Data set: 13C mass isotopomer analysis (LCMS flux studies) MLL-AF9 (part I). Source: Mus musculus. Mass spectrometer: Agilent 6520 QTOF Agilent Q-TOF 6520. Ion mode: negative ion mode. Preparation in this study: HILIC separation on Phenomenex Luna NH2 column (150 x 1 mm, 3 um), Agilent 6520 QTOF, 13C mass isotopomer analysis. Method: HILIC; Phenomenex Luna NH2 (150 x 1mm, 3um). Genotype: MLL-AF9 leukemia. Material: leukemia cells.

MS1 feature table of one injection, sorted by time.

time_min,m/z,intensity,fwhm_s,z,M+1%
0.18,194.904,1.4e3,9,-,-
0.22,331.101,1.4e3,15,-,-
0.27,466.146,1.5e3,7,-,-
0.27,600.233,1.3e3,19,-,-
0.30,443.236,2.2e3,17,-,-
0.30,581.079,1.4e3,4,-,-
0.40,171.139,1.9e3,6,-,-
0.47,171.136,1.9e3,6,-,-
0.55,525.139,1.4e3,13,-,-
0.57,330.085,1.2e3,9,-,-
0.62,274.049,1.5e3,7,-,-
0.63,331.097,1.7e3,36,-,-
0.63,830.625,1.5e3,14,-,-
0.65,997.013,2.4e3,15,-,-
0.65,606.477,1.5e3,28,-,-
0.65,286.911,1.4e3,38,-,-
0.65,359.119,1.3e3,14,-,-
0.73,393.277,1.3e3,8,-,-
0.75,443.235,2.4e3,20,-,-
0.77,289.060,2.0e3,21,-,-
0.78,832.624,1.5e3,64,-,-
0.78,423.092,1.3e3,56,1,45
0.85,235.180,1.7e3,74,-,-
0.87,679.525,1.9e3,18,-,-
0.87,347.092,1.4e3,10,-,-
0.88,791.595,3.2e3,30,-,-
0.88,516.153,1.4e3,46,-,-
0.90,249.032,4.9e3,55,-,-
0.90,466.152,1.8e3,34,-,-
0.90,580.079,1.4e3,70,-,-
0.95,466.125,2.0e3,8,-,-
0.95,862.654,1.7e3,37,-,-
0.95,251.029,1.3e3,9,-,-
0.95,504.098,1.3e3,44,-,-
0.97,834.628,1.4e3,12,-,-
0.97,619.437,1.3e3,60,-,-
0.97,248.042,1.3e3,11,-,-
1.00,808.566,1.9e3,24,-,-
1.00,251.032,1.5e3,11,-,-
1.02,581.074,2.0e3,73,-,-
1.03,345.090,2.8e3,26,-,-
1.03,466.146,1.8e3,11,-,-
1.05,758.490,1.5e3,79,-,-
1.05,210.931,1.5e3,47,-,-
1.07,330.083,1.3e3,13,-,-
1.10,627.541,1.2e3,35,-,-
1.12,347.091,1.5e3,22,-,-
1.12,445.228,1.2e3,27,-,-
1.17,525.142,1.3e3,37,1,45
1.18,261.055,2.1e3,44,-,-
1.18,393.278,1.7e3,46,-,-
1.22,286.912,1.8e3,14,-,-
1.25,600.233,1.3e3,66,-,-
1.27,730.561,1.4e3,61,-,-
1.30,643.593,1.4e3,55,-,-
1.32,443.236,2.1e3,15,-,-
1.32,401.041,1.3e3,7,-,-
1.33,639.210,1.2e3,76,-,-
1.35,285.098,3.3e3,48,-,-
1.35,251.029,1.4e3,15,-,-
1.37,793.586,2.2e3,55,-,-
1.37,831.286,1.5e3,73,1,58
1.37,121.029,1.4e3,48,-,-
1.37,407.155,1.4e3,56,-,-
1.37,671.602,1.3e3,29,-,-
1.40,653.536,1.7e3,48,-,-
1.40,606.476,1.6e3,54,-,-
1.40,235.181,1.4e3,15,-,-
1.40,517.272,1.3e3,20,-,-
1.42,678.546,1.8e3,36,-,-
1.42,401.048,1.5e3,11,-,-
1.42,198.953,1.5e3,24,-,-
1.43,670.604,2.6e3,15,-,-
1.43,676.504,1.7e3,14,-,-
1.43,466.154,1.6e3,8,-,-
1.43,808.572,1.4e3,9,-,-
1.45,769.559,2.5e3,53,-,-
1.45,656.562,2.3e3,52,-,-
1.45,652.542,1.9e3,54,-,-
1.45,644.591,1.4e3,85,-,-
1.47,823.602,1.2e3,14,-,-
1.47,627.537,1.2e3,11,-,-
1.48,703.533,2.0e3,79,-,-
1.48,654.549,1.9e3,60,-,-
1.48,851.663,1.4e3,64,-,-
1.50,842.629,5.1e3,27,1,60
1.50,671.268,4.3e3,4,-,-
1.50,599.527,2.8e3,27,-,-
1.50,679.527,2.6e3,32,-,-
1.50,655.521,2.3e3,14,-,-
1.52,409.262,3.5e3,5,-,-
1.52,431.299,2.2e3,5,-,-
1.55,391.123,1.5e3,8,-,-
1.57,390.129,3.3e3,8,-,-
1.57,215.031,2.5e3,10,-,-
1.57,415.175,1.9e3,14,-,-
1.58,389.124,3.2e3,10,-,-
1.58,333.104,2.5e3,9,-,-
1.58,261.056,2.5e3,11,1,26
1.58,161.841,1.9e3,10,-,-
1.58,502.244,1.7e3,12,-,-
1.58,174.955,1.4e3,9,-,-
1.58,416.145,1.4e3,4,-,-
1.58,531.276,1.4e3,12,-,-
1.60,329.092,4.9e3,10,-,-
1.60,423.095,3.9e3,4,-,-
1.60,330.081,3.6e3,11,-,-
1.60,288.067,3.4e3,8,-,-
1.60,317.093,3.3e3,10,-,-
1.60,303.077,2.4e3,9,-,-
1.60,162.838,2.4e3,12,-,-
1.60,332.096,2.2e3,6,-,-
1.60,374.140,2.0e3,10,-,-
1.60,425.092,1.9e3,8,-,-
1.60,360.141,1.6e3,21,-,-
1.60,500.243,1.5e3,8,-,-
1.60,459.193,1.5e3,4,-,-
1.60,358.156,1.4e3,21,-,-
1.60,433.174,1.3e3,10,-,-
1.60,516.262,1.3e3,9,-,-
1.60,545.279,1.2e3,22,-,-
1.60,402.142,1.2e3,7,-,-
1.62,422.110,3.0e3,4,-,-
1.62,233.923,2.9e3,9,-,-
1.62,431.176,2.5e3,23,-,-
1.62,356.992,2.4e3,10,-,-
1.62,316.064,2.2e3,9,-,-
1.62,136.935,2.0e3,12,-,-
1.62,529.281,2.0e3,7,-,-
1.62,276.931,2.0e3,11,-,-
1.62,119.032,1.9e3,9,-,-
1.62,292.888,1.5e3,9,-,-
1.62,311.910,1.5e3,10,-,-
1.62,337.897,1.4e3,4,-,-
1.62,661.364,1.3e3,15,-,-
1.62,196.903,1.3e3,10,-,-
1.62,373.129,1.3e3,6,-,-
1.63,286.912,5.3e3,9,1,20
1.63,670.225,3.8e3,11,-,-
1.63,336.898,3.7e3,9,-,-
1.63,144.869,3.3e3,12,-,-
1.63,470.255,3.1e3,18,-,-
1.63,306.074,3.1e3,13,-,-
1.63,486.246,2.3e3,14,-,-
1.63,304.066,2.2e3,10,-,-
1.63,372.133,2.1e3,12,-,-
1.63,270.939,1.9e3,9,-,-
1.63,580.255,1.7e3,12,-,-
1.63,329.921,1.6e3,6,-,-
1.63,305.075,1.4e3,10,-,-
1.63,313.908,1.3e3,13,-,-
1.63,460.225,1.3e3,20,-,-
1.63,310.901,1.3e3,9,-,-
1.63,319.089,1.2e3,7,-,-
1.65,618.234,5.2e3,14,1,30
1.65,141.016,3.5e3,15,-,-
1.65,146.866,3.2e3,12,-,-
1.65,672.223,3.0e3,7,-,-
1.65,195.033,2.4e3,10,-,-
1.65,234.922,2.3e3,10,-,-
1.65,134.894,2.2e3,10,-,-
1.65,472.247,2.2e3,22,-,-
1.65,640.283,2.1e3,14,1,48
1.65,160.841,2.1e3,11,-,-
1.65,192.958,2.0e3,12,-,-
1.65,159.844,2.0e3,10,-,-
1.65,214.914,2.0e3,11,-,-
1.65,173.957,1.6e3,10,-,-
1.65,130.889,1.6e3,5,-,-
1.65,652.215,1.6e3,12,-,-
1.65,543.275,1.4e3,13,-,-
1.65,209.934,1.4e3,11,-,-
1.65,128.894,1.3e3,7,-,-
1.67,503.270,2.2e3,19,-,-
1.67,148.861,1.7e3,11,-,-
1.68,471.251,2.6e3,14,-,-
1.68,197.807,2.0e3,11,-,-
1.68,577.353,1.3e3,5,-,-
1.70,538.254,4.9e3,6,-,-
1.70,617.238,3.8e3,14,-,-
1.70,511.221,2.7e3,4,-,-
1.70,195.810,1.5e3,13,-,-
1.73,648.263,3.8e3,5,-,-
1.73,496.255,2.1e3,7,-,-
1.73,981.019,2.0e3,30,-,-
1.75,723.594,4.6e3,12,1,47
1.75,487.278,2.7e3,18,-,-
1.75,686.237,2.1e3,8,-,-
1.75,695.565,1.7e3,9,1,55
1.75,444.231,1.5e3,13,-,-
1.77,501.263,2.1e3,16,-,-
1.77,684.243,1.8e3,8,-,-
1.77,458.222,1.3e3,8,-,-
1.78,363.228,1.5e3,7,-,-
1.78,444.236,1.4e3,11,-,-
1.78,467.171,1.3e3,8,-,-
1.80,790.595,3.1e3,25,-,-
1.80,607.288,2.7e3,18,1,57
1.80,472.254,2.3e3,8,-,-
1.80,221.154,2.2e3,20,-,-
1.80,521.109,1.7e3,18,-,-
1.80,453.165,1.5e3,13,-,-
1.80,515.425,1.3e3,14,-,-
1.80,571.314,1.3e3,15,-,-
1.82,343.169,3.7e3,18,-,-
1.82,313.087,2.0e3,7,-,-
1.83,61.018,3.2e3,20,-,-
1.83,427.303,2.5e3,6,-,-
1.83,437.137,2.5e3,26,-,-
1.83,374.251,2.3e3,10,-,-
1.83,369.245,2.3e3,32,-,-
1.83,361.258,2.0e3,18,-,-
1.83,585.343,1.8e3,6,1,45
1.83,459.337,1.8e3,8,-,-
1.83,371.276,1.7e3,18,-,-
1.83,525.143,1.4e3,17,-,-
1.85,375.275,3.9e3,27,1,29
1.85,515.287,3.7e3,16,-,-
1.85,461.341,2.5e3,11,-,-
1.85,453.319,2.3e3,6,-,-
1.85,441.281,2.0e3,24,-,-
1.85,345.105,1.5e3,9,-,-
1.87,387.274,4.2e3,15,1,42
1.87,424.143,3.1e3,24,-,-
1.87,242.176,2.3e3,15,-,-
1.87,451.320,2.2e3,14,-,-
1.87,533.125,1.7e3,15,-,-
1.87,466.303,1.6e3,32,-,-
1.87,385.256,1.5e3,16,-,-
1.87,464.325,1.4e3,14,-,-
1.88,437.290,5.1e3,17,1,34
1.88,818.489,4.2e3,17,1,60
1.88,392.288,4.1e3,13,-,-
1.88,776.561,3.8e3,14,-,-
1.88,845.636,3.6e3,12,-,-
1.88,519.109,3.3e3,19,1,51
1.88,792.575,2.9e3,17,1,47
1.88,530.300,2.5e3,19,1,42
1.88,297.243,2.1e3,16,-,-
1.88,489.340,1.9e3,13,-,-
1.88,363.232,1.6e3,17,-,-
1.88,725.501,1.6e3,10,-,-
1.88,723.478,1.5e3,10,2,89
1.88,580.355,1.3e3,16,-,-
1.90,716.609,4.6e3,21,1,44
1.90,806.598,2.7e3,8,1,49
1.90,794.557,2.5e3,18,1,51
1.90,778.575,2.0e3,19,-,-
1.90,804.603,1.8e3,14,-,-
1.90,791.597,1.8e3,21,-,-
1.90,475.361,1.8e3,17,-,-
1.90,554.342,1.8e3,13,-,-
1.90,388.283,1.4e3,11,-,-
1.90,170.027,1.4e3,15,-,-
1.90,737.346,1.3e3,9,-,-
1.92,434.317,3.7e3,18,-,-
1.92,585.337,1.3e3,6,-,-
1.93,413.269,4.9e3,4,-,-
1.93,463.324,3.4e3,21,-,-
1.93,724.489,2.6e3,13,2,69
1.93,874.700,2.4e3,16,-,-
1.93,766.537,2.1e3,17,-,-
1.93,777.567,2.0e3,15,-,-
1.93,872.676,1.9e3,17,-,-
1.93,436.290,1.6e3,15,-,-
1.95,729.564,4.9e3,16,1,63
1.95,780.571,2.7e3,22,1,50
1.95,313.083,1.8e3,7,-,-
1.95,709.501,1.3e3,7,-,-
1.95,406.300,1.2e3,26,-,-
1.97,539.322,2.9e3,10,-,-
1.97,830.621,1.7e3,13,1,73
1.97,479.354,1.6e3,13,-,-
1.97,311.295,1.5e3,12,-,-
1.97,227.199,1.3e3,27,-,-
1.98,873.702,3.6e3,14,-,-
1.98,871.692,2.5e3,14,-,-
1.98,793.308,2.4e3,17,-,-
1.98,832.614,2.1e3,24,1,80
1.98,401.321,2.1e3,21,-,-
1.98,311.292,1.9e3,17,-,-
1.98,333.226,1.6e3,18,-,-
1.98,219.174,1.4e3,15,-,-
1.98,875.692,1.4e3,16,-,-
1.98,467.165,1.2e3,9,-,-
2.00,626.516,4.9e3,9,-,-
2.00,772.586,2.6e3,16,1,75
2.00,782.630,2.4e3,12,1,56
2.00,729.422,2.0e3,17,-,-
2.00,540.320,1.7e3,9,-,-
2.00,807.619,1.6e3,11,-,-
2.00,808.601,1.5e3,17,1,59
2.02,426.355,5.3e3,16,-,-
2.02,533.397,4.7e3,11,-,-
2.02,675.520,4.4e3,12,1,58
2.02,673.528,3.7e3,14,-,-
2.02,459.365,3.6e3,20,-,-
2.02,477.356,3.5e3,22,1,36
2.02,757.606,2.9e3,15,-,-
2.02,810.676,2.7e3,14,1,59
2.02,870.695,2.3e3,10,-,-
2.02,534.393,2.2e3,9,-,-
2.02,575.452,2.1e3,7,-,-
2.02,427.330,2.1e3,6,-,-
2.02,509.358,2.0e3,25,-,-
2.02,697.576,1.4e3,9,-,-
2.02,866.671,1.4e3,14,-,-
2.03,648.625,4.1e3,14,1,48
2.03,704.587,3.7e3,29,-,-
2.03,281.247,3.0e3,19,1,29
2.03,129.091,2.1e3,33,-,-
2.03,794.310,1.8e3,16,1,54
2.03,240.059,1.4e3,14,-,-
2.03,569.364,1.3e3,11,-,-
2.03,91.022,1.3e3,5,-,-
2.03,781.578,1.3e3,23,-,-
2.03,623.409,1.2e3,8,-,-
2.05,687.404,4.8e3,11,1,53
2.05,605.480,4.4e3,12,-,-
2.05,313.079,3.7e3,11,1,33
2.05,730.572,2.1e3,8,-,-
2.05,756.562,1.8e3,6,-,-
2.05,862.654,1.7e3,22,-,-
2.05,834.620,1.7e3,29,-,-
2.05,372.296,1.6e3,17,-,-
2.05,622.610,1.6e3,17,-,-
2.05,289.084,1.6e3,16,-,-
2.05,758.599,1.5e3,11,-,-
2.05,785.663,1.4e3,12,-,-
2.05,501.412,1.3e3,20,-,-
2.07,134.893,3.8e3,33,-,-
2.07,765.399,1.7e3,24,-,-
2.07,698.611,1.7e3,6,-,-
2.07,836.629,1.4e3,17,-,-
2.08,223.027,5.1e3,32,1,24
2.08,239.058,4.9e3,25,-,-
2.08,599.365,3.7e3,19,1,38
2.08,712.629,2.5e3,12,-,-
2.08,149.009,1.9e3,13,-,-
2.08,377.296,1.7e3,18,-,-
2.08,620.594,1.5e3,18,-,-
2.08,835.636,1.3e3,28,-,-
2.08,816.607,1.2e3,30,-,-
2.10,435.322,4.8e3,14,-,-
2.10,437.303,3.9e3,8,-,-
2.10,410.275,3.0e3,13,-,-
2.10,731.572,2.3e3,6,-,-
2.10,372.302,1.8e3,11,-,-
2.10,136.891,1.6e3,15,-,-
2.10,828.594,1.5e3,10,-,-
2.12,515.427,1.6e3,11,1,47
2.12,863.661,1.3e3,21,-,-
2.12,638.597,1.3e3,14,-,-
2.13,665.552,3.2e3,9,-,-
2.13,737.546,2.3e3,12,1,65
2.13,716.595,2.2e3,12,-,-
2.13,729.575,2.2e3,14,-,-
2.13,432.336,1.9e3,8,-,-
2.13,741.610,1.8e3,10,-,-
2.13,674.572,1.8e3,11,-,-
2.13,597.354,1.4e3,20,-,-
2.15,645.571,2.3e3,8,-,-
2.15,408.281,1.9e3,9,-,-
2.15,745.623,1.9e3,15,-,-
2.15,739.518,1.7e3,8,-,-
2.15,864.663,1.2e3,9,-,-
2.17,436.325,1.6e3,11,-,-
2.18,693.603,3.5e3,8,-,-
2.18,388.156,2.1e3,7,-,-
2.18,713.603,1.9e3,13,-,-
2.18,744.622,1.3e3,6,-,-
2.18,767.610,1.3e3,12,-,-
2.18,775.619,1.3e3,15,-,-
2.20,805.985,5.3e3,15,-,-
2.20,694.630,4.0e3,22,1,59
2.20,736.580,2.2e3,15,-,-
2.20,727.995,1.7e3,15,-,-
2.20,982.990,1.5e3,11,-,-
2.20,438.308,1.4e3,10,-,-
2.22,717.584,3.1e3,16,1,50
2.22,645.585,2.1e3,6,-,-
2.22,589.481,2.0e3,15,-,-
2.22,771.636,1.8e3,7,-,-
2.22,773.638,1.7e3,6,-,-
2.22,128.035,1.5e3,17,-,-
2.23,707.551,4.7e3,6,-,-
2.23,739.336,3.7e3,17,1,55
2.23,616.550,3.4e3,8,-,-
2.23,422.794,3.3e3,13,-,-
2.23,827.574,2.7e3,9,1,71
2.23,211.132,2.2e3,9,-,-
2.23,551.380,1.9e3,6,-,-
2.23,647.505,1.5e3,8,-,-
2.23,600.366,1.4e3,8,-,-
2.23,428.786,1.3e3,10,-,-
2.25,737.338,5.4e3,18,-,-
2.25,671.601,4.5e3,22,-,-
2.25,710.613,4.4e3,12,-,-
2.25,738.340,4.2e3,17,-,-
2.25,437.310,3.9e3,6,-,-
